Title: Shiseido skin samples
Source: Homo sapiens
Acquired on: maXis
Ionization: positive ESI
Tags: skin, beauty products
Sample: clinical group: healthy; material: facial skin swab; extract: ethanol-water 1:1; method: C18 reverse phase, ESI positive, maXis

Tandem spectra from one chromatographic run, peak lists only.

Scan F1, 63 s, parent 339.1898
peak;m/z;intensity
1;205.0966;100
2;188.0706;89
3;189.0751;12
4;206.1013;11
5;203.0739;10
6;221.0847;10
7;291.1635;7
8;170.0658;7
9;204.0748;6
10;185.0745;4
11;227.0533;4
12;292.1638;3
13;145.0870;3
14;293.1662;3
15;147.0895;3
16;231.1191;3
17;294.1748;3
18;146.0555;3
19;144.0814;2
20;260.0712;2
21;117.0693;2
22;300.8818;2

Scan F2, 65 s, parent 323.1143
peak;m/z;intensity
1;323.1122;100
2;207.0308;94
3;321.1501;88
4;205.0191;15
5;146.9728;15
6;190.0646;15
7;148.9885;15
8;224.0331;13
9;310.9173;12
10;206.0334;12
11;301.0432;11
12;321.1111;10
13;117.0868;10
14;189.0857;9
15;237.0660;9
16;187.0064;8
17;130.9809;8
18;149.0082;8
19;265.0771;7
20;277.0943;7
21;231.0279;7
22;227.2016;6
23;188.0667;5
24;129.9846;5
25;209.0647;4
26;307.1332;3

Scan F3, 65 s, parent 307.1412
peak;m/z;intensity
1;305.1591;100
2;307.1440;56
3;191.0570;36
4;209.0670;29
5;279.1092;24
6;230.9284;23
7;263.9513;22
8;171.0272;21
9;251.0314;20
10;157.0864;18
11;173.0466;17
12;251.0725;17
13;237.0457;16
14;145.0156;16
15;130.0306;15
16;105.0387;15
17;207.0441;14
18;210.0684;13
19;249.1007;12
20;305.1031;12
21;305.1258;9
22;154.0720;6
23;133.0132;5

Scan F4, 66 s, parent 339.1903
peak;m/z;intensity
1;188.0705;100
2;205.0975;69
3;146.0610;11
4;189.0720;10
5;203.0783;9
6;206.0990;8
7;159.0893;5
8;203.0245;4
9;272.1685;4
10;252.0664;4
11;118.0639;3
12;95.0818;3
13;293.1625;3
14;274.1141;3
15;197.0474;3
16;170.0589;3
17;242.0369;3
18;243.0378;3
19;292.1630;3
20;157.0870;3
21;320.9213;3
22;221.0204;2
23;291.1523;2
24;207.0512;2
25;255.1388;2
26;190.0357;2
27;292.9054;2

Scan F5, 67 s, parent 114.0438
peak;m/z;intensity
1;114.0438;100
2;105.0408;95
3;94.5209;22

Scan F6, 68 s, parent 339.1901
peak;m/z;intensity
1;205.0962;100
2;188.0699;96
3;206.0992;15
4;189.0739;10
5;146.0610;8
6;166.0224;5
7;291.1609;5
8;204.0740;5
9;270.0473;4
10;203.0784;4
11;238.8649;4
12;144.0809;4
13;307.1401;4
14;188.1253;4
15;158.9002;4
16;207.1144;3
17;274.8450;3
18;337.2346;3
19;194.1074;2

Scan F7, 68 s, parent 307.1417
peak;m/z;intensity
1;307.1422;100
2;305.1579;60
3;209.0710;27
4;207.0549;24
5;305.1304;20
6;134.0588;19
7;289.1042;18
8;95.0769;16
9;260.0296;15
10;225.0670;15
11;151.0184;12
12;266.9315;12
13;237.0637;11
14;267.1020;11
15;288.1255;10
16;191.0527;9
17;230.9784;8
18;154.0752;6
19;203.0887;5
20;185.0351;3
21;305.2757;3
22;231.1821;3

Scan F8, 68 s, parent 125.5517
peak;m/z;intensity
1;114.0422;100
2;105.0364;66
3;117.0468;44
4;115.0055;32
5;89.9643;30
6;123.0484;26
7;87.0292;25
8;96.0320;20
9;117.1522;15
10;120.9810;12

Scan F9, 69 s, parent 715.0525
peak;m/z;intensity
1;580.9596;100
2;446.8608;59
3;428.8539;45
4;392.8286;28
5;464.8807;26
6;410.8381;17
7;582.9445;17
8;332.8662;17
9;583.9559;17
10;374.8260;16
11;581.9628;15
12;447.8593;15
13;466.9602;14
14;411.8338;13
15;484.9617;12
16;393.8365;11
17;562.9675;11
18;467.9695;11
19;350.8770;10
20;540.8760;10
21;433.2791;10
22;154.0703;10
23;469.3116;10
24;430.9353;9
25;430.8625;9
26;383.0322;9
27;390.9682;9
28;505.9785;9
29;408.9875;9
30;435.5202;9
31;376.8480;8
32;401.1549;8
33;412.8441;8
34;646.8008;8
35;417.9663;8
36;486.9663;8

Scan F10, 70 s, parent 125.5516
peak;m/z;intensity
1;114.0434;100
2;105.0400;56
3;117.0469;46
4;113.9624;28
5;97.0117;27
6;84.9604;26
7;102.9708;23
8;115.0077;21
9;120.9786;15
10;107.9387;14
11;106.9625;12
12;96.0325;7
13;87.0260;6

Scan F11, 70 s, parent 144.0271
peak;m/z;intensity
1;84.9602;100
2;144.0296;40
3;133.9776;38
4;114.0426;28
5;136.0228;24
6;116.9318;18
7;88.9645;17
8;138.9922;15
9;116.9847;15
10;128.0222;15
11;106.9645;12

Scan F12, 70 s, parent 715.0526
peak;m/z;intensity
1;580.9619;100
2;392.8275;36
3;466.9613;32
4;484.9662;30
5;446.8608;29
6;410.8439;26
7;464.8806;24
8;582.9600;21
9;447.8631;20
10;581.9497;20
11;374.8201;15
12;368.8824;15
13;388.9764;14
14;428.8521;13
15;350.8797;13
16;314.8607;12
17;482.8913;10
18;562.9448;9
19;448.8605;9
20;465.8805;9
21;408.9952;9
22;311.9589;8
23;412.8639;8
24;370.9567;8
25;593.8958;8
26;393.8228;8
27;447.1125;8
28;157.0933;7
29;602.5445;7
30;372.8978;6
31;432.8474;6
32;581.4497;6
33;467.0515;6
34;485.9692;6
35;484.8767;6
36;466.8853;6

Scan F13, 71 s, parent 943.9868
peak;m/z;intensity
1;943.9924;100
2;779.8193;11
3;766.2647;9
4;390.1937;8
5;541.1608;8
6;632.8593;8
7;742.9165;7
8;582.8936;7
9;671.7231;7
10;736.6790;5
11;732.3724;5
12;614.7763;5
13;670.9210;4
14;885.6844;3
15;750.9810;2
16;927.6678;2
17;930.1960;2
18;848.9381;2
19;737.8849;1
20;940.3486;1
21;737.8430;1

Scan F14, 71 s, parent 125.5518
peak;m/z;intensity
1;105.0374;100
2;114.0412;89
3;97.0094;45
4;113.0731;39
5;123.0468;33
6;117.0458;32
7;106.9621;31
8;81.0742;29
9;96.0337;29
10;120.9764;28
11;107.9794;28
12;89.9613;7

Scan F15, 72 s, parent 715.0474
peak;m/z;intensity
1;580.9594;100
2;428.8546;55
3;446.8702;41
4;581.9672;35
5;410.8427;28
6;350.8737;19
7;465.8769;18
8;464.8718;17
9;484.9749;16
10;582.9585;15
11;447.8556;14
12;332.8625;14
13;377.1402;13
14;392.8378;13
15;429.8531;12
16;330.9369;12
17;314.8564;11
18;412.8464;11
19;466.8751;11
20;485.9834;10
21;430.9456;10
22;464.9992;10
23;454.8224;8
24;368.8760;8
25;534.9035;8
26;482.8789;8
27;466.9625;8
28;408.9182;7
29;356.8185;7
30;484.8610;7
31;406.9982;7
32;370.9596;7
33;562.9396;7
34;370.9802;6
35;372.9702;6
36;374.8288;6

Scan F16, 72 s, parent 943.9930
peak;m/z;intensity
1;943.9919;100
2;809.7079;14
3;593.1875;11
4;941.1102;10
5;650.8228;9
6;718.9967;8
7;748.9949;7
8;732.8573;7
9;926.7485;7

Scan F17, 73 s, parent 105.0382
peak;m/z;intensity
1;105.0428;100
2;105.0679;75

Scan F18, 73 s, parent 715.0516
peak;m/z;intensity
1;580.9632;100
2;428.8506;40
3;484.9682;29
4;581.9577;26
5;464.8773;19
6;446.8680;19
7;377.1356;16
8;430.8549;16
9;392.8344;14
10;582.9432;12
11;448.8622;12
12;374.8205;11
13;562.9433;10
14;466.9618;9
15;583.9481;9
16;368.8845;8
17;393.8293;8
18;493.0391;7
19;515.6187;7
20;526.9532;7
21;157.0836;7
22;356.8088;7
23;553.0206;6
24;332.8630;6
25;370.8884;6
26;410.8397;6
27;447.8710;6
28;411.8341;6
29;421.9273;6
30;386.9141;5
31;333.8664;5
32;414.8431;5
33;189.0766;5
34;544.8235;5
35;388.9844;5
36;550.3822;5

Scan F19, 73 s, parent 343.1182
peak;m/z;intensity
1;209.0708;100
2;307.1413;93
3;227.0341;89
4;308.1435;54
5;245.0435;53
6;209.0253;45
7;191.0573;33
8;317.0798;27
9;299.9677;22
10;299.1839;21
11;341.2846;21
12;309.1188;20
13;176.0449;20
14;230.0491;20
15;166.0673;19
16;214.1108;19
17;171.0330;18
18;192.0581;18
19;301.9151;18
20;327.2641;17
21;172.0333;17
22;227.1557;17
23;212.9530;15
24;228.0355;15
25;287.0588;15
26;277.0100;15
27;189.0476;15
28;229.0365;15
29;241.1019;14
30;228.1198;14
31;307.1018;14
32;211.0171;13
33;327.1944;11
34;238.1430;11
35;340.9226;11
36;209.1096;9

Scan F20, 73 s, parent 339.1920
peak;m/z;intensity
1;188.0708;100
2;205.0973;57
3;206.0998;17
4;189.0741;10
5;337.0953;10
6;293.3578;9
7;280.1551;9
8;188.1677;8
9;95.0627;7
10;154.0728;7
11;152.1241;7
12;227.8523;7
13;204.0831;7
14;248.9337;6
15;177.1012;6
16;274.1580;6
17;193.9979;6
18;238.9376;5
19;194.0960;5
20;297.9114;5
21;320.0054;5
22;157.0919;4
23;268.1096;4
24;292.1815;4
25;321.0163;3
26;203.0794;3
27;139.0444;3

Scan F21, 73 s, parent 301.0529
peak;m/z;intensity
1;273.0570;100
2;215.0174;56
3;223.0696;53
4;255.0558;29
5;283.1831;28
6;177.0545;21
7;284.0396;21
8;219.0239;19
9;271.0953;19
10;138.0546;19
11;290.0128;18
12;196.9984;17
13;266.2623;17
14;213.0029;16
15;233.0352;15
16;214.8944;15
17;158.0429;15
18;219.1259;14
19;248.8817;14
20;181.1093;13
21;184.9637;13
22;254.9687;13
23;255.1409;13
24;225.0052;12
25;273.0074;12
26;203.9362;12
27;290.8985;12
28;165.0067;12
29;270.9101;11
30;167.0858;10
31;256.0446;10
32;129.0275;10
33;170.1112;9
34;119.0253;9
35;215.2394;8
36;191.0603;8

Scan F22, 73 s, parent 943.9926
peak;m/z;intensity
1;943.9872;100
2;242.9149;17
3;657.1960;13
4;474.7658;12
5;406.8159;11
6;759.7782;10
7;941.5127;9
8;731.8696;7
9;932.6119;7
10;534.8682;7
11;662.6511;6
12;789.9204;6
13;437.0142;6
14;808.5014;4

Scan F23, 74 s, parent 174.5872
peak;m/z;intensity
1;154.0747;100
2;134.0620;11
3;114.0434;8
4;125.0515;8
5;157.0860;5
6;155.0569;5
7;156.9699;5
8;151.0240;4
9;156.0624;4
10;134.9885;3
11;165.0399;3

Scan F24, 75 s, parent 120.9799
peak;m/z;intensity
1;84.9594;100
2;102.9711;49
3;120.9826;44
4;103.0561;14
5;79.0262;13
6;102.0510;8
7;117.0400;6
8;84.9849;6
9;85.9056;3

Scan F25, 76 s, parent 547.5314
peak;m/z;intensity
1;547.5297;100
2;421.9832;31
3;157.0828;28
4;191.0592;26
5;414.8632;25
6;492.8398;25
7;207.0591;24
8;509.6649;24
9;346.9606;22
10;415.2603;21
11;304.9284;20
12;376.8695;19
13;468.5385;18
14;115.0087;18
15;355.0632;17
16;169.0372;17
17;430.7577;17
18;447.1474;17
19;327.8831;16
20;350.9825;16
21;458.9608;16
22;531.1772;16
23;397.0237;15
24;414.2773;15
25;439.7810;15
26;413.3294;15
27;493.8411;12
28;231.9165;11
29;521.9587;11
30;280.1492;11
31;456.9421;11
32;479.7491;11
33;502.1963;10
34;189.0441;10
35;433.3516;10
36;454.3227;10

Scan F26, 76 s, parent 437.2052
peak;m/z;intensity
1;303.1143;100
2;157.0824;54
3;321.1156;35
4;322.1214;29
5;203.0271;26
6;191.0591;26
7;307.9438;25
8;391.0966;24
9;301.0584;23
10;209.0673;23
11;437.2099;22
12;404.1045;20
13;301.8864;20
14;321.1558;20
15;307.1017;19
16;358.8783;18
17;308.1208;17
18;308.9162;16
19;414.8955;16
20;355.0714;16
21;231.0234;16
22;304.1121;15
23;173.0470;15
24;187.0245;14
25;265.1165;14
26;301.0901;14
27;434.8543;14
28;372.8738;13
29;392.0977;12
30;415.0222;12
31;293.0144;11
32;289.9411;11
33;196.9441;10
34;323.1432;10
35;333.0534;10
36;305.1329;9

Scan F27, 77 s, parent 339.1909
peak;m/z;intensity
1;205.0981;100
2;188.0704;65
3;189.0767;22
4;206.1001;15
5;146.0617;14
6;170.0634;10
7;240.9113;8
8;274.0630;7
9;212.0116;7
10;220.0573;6
11;336.9141;6
12;329.8886;6
13;213.8795;6
14;213.9725;6
15;242.9025;6
16;320.9195;5
17;337.1064;5
18;173.0908;5
19;321.2660;5
20;223.0577;5
21;201.9033;5
22;233.1212;4
23;222.9141;4
24;308.9096;4
25;282.0727;4
26;292.1564;4
27;157.0812;4
28;311.0411;3
29;183.1083;3
30;293.1068;3

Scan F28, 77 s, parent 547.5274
peak;m/z;intensity
1;547.5266;100
2;370.9914;32
3;410.9795;29
4;379.4447;28
5;363.1500;25
6;455.2909;24
7;526.9929;22
8;527.4870;22
9;411.8488;21
10;495.3703;20
11;492.8216;20
12;448.8609;19
13;466.8657;17
14;512.9402;17
15;370.9357;17
16;386.7474;17
17;493.9266;17
18;157.0839;17
19;298.9091;16
20;329.9625;16
21;415.2785;16
22;439.8023;16
23;309.9499;16
24;356.8793;16
25;303.0089;15
26;299.1317;13
27;307.1372;12
28;413.2570;12
29;249.0952;11
30;321.9250;11
31;466.0417;9
32;299.9216;8
33;364.8627;8
34;452.9420;7
35;486.3893;5
36;380.0175;4

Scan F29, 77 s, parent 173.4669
peak;m/z;intensity
1;154.0747;100
2;133.9810;5
3;163.0890;4
4;169.0422;3
5;115.0062;3
6;105.0354;3
7;109.1047;3
8;115.9688;3
9;124.9733;3
10;130.0354;3
11;151.0256;2

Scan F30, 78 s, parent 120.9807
peak;m/z;intensity
1;84.9614;100
2;120.9803;55
3;102.9695;47
4;88.0245;13
5;85.9655;8
6;102.0093;6
7;105.0709;6

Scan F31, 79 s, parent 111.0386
peak;m/z;intensity
1;96.0093;100
2;88.0228;68
3;97.0272;63
4;100.0295;52
5;79.0427;9

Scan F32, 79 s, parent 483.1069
peak;m/z;intensity
1;391.0928;100
2;293.0236;39
3;363.1050;27
4;321.0200;22
5;191.0589;22
6;356.8154;19
7;480.9969;17
8;423.9896;17
9;275.0114;16
10;313.0702;16
11;454.4968;15
12;338.1179;15
13;192.1065;14
14;234.9844;14
15;401.8253;14
16;353.1189;14
17;329.0072;14
18;349.0726;14
19;320.9798;13
20;229.0061;13
21;347.2181;13
22;315.9302;13
23;367.0936;13
24;277.0979;12
25;308.0944;12
26;310.9959;12
27;173.0517;12
28;392.8311;12
29;236.8701;11
30;252.9457;11
31;364.9317;11
32;394.4587;11
33;415.2927;11
34;333.0529;11
35;307.1327;11
36;380.8649;11

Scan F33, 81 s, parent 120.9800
peak;m/z;intensity
1;84.9603;100
2;102.9703;71
3;120.9808;50
4;111.0440;11
5;84.9870;8
6;100.0236;8
7;95.0609;7

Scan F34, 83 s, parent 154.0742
peak;m/z;intensity
1;154.0732;100
2;134.0603;15
3;132.0433;12
4;114.0424;11
5;151.0280;9
6;115.0057;9
7;105.0403;9
8;96.0345;8
9;125.0530;7
10;125.0019;6
11;133.0150;5
12;110.0331;5
13;87.0269;5
14;144.0301;5
15;142.9854;4
16;141.0552;4
17;126.0135;3
18;142.0514;3
19;116.0456;2
20;119.0349;2
21;117.0485;2
22;112.9905;2
23;88.0177;2
24;152.0286;1

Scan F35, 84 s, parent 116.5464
peak;m/z;intensity
1;114.0455;100
2;105.0379;30
3;99.0794;26

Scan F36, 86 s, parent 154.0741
peak;m/z;intensity
1;154.0735;100
2;105.0386;11
3;134.0583;8
4;96.0355;7
5;125.0548;7
6;132.0451;5
7;114.0432;5
8;119.0336;4
9;151.0256;4
10;133.0192;3
11;125.0029;3
12;112.9926;2
13;101.0272;2
14;144.0345;2
15;123.0465;2
16;87.0292;2
17;100.9925;2
18;113.0081;2
19;133.9775;2
20;150.0550;2
21;141.0485;2
22;124.0396;1
23;106.9959;1
24;149.0049;1
25;142.9837;1

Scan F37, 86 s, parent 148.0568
peak;m/z;intensity
1;139.0506;100
2;148.0534;61
3;105.0388;54
4;140.0532;25
5;108.0438;23
6;128.0547;21
7;137.0147;21
8;136.9918;20
9;96.9958;20
10;96.0305;19
11;117.0497;18
12;88.9522;15
13;84.9594;13
14;100.9951;13
15;138.9916;11
16;135.9509;9
17;115.0484;4

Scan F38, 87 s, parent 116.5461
peak;m/z;intensity
1;105.0386;100
2;114.0446;100
3;106.0421;47
4;96.0310;43
5;100.0253;36

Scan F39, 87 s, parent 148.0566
peak;m/z;intensity
1;148.0557;100
2;139.0522;73
3;105.0389;57
4;133.0160;56
5;96.0337;38
6;113.0371;34
7;114.0447;32
8;87.0302;18
9;115.0060;18
10;129.9776;16
11;88.9539;14
12;138.8919;12
13;130.0079;12
14;120.0828;8
15;138.9870;6
16;128.0335;3

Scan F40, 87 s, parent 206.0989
peak;m/z;intensity
1;139.0517;100
2;148.0567;83
3;188.0723;36
4;189.0705;18
5;146.0556;15
6;159.0926;13
7;188.9759;11
8;135.0530;11
9;117.0371;10
10;155.0611;8
11;87.0479;8
12;125.9884;8
13;165.9709;8
14;195.1013;6
15;100.9904;5
16;140.0518;5
17;165.0284;5
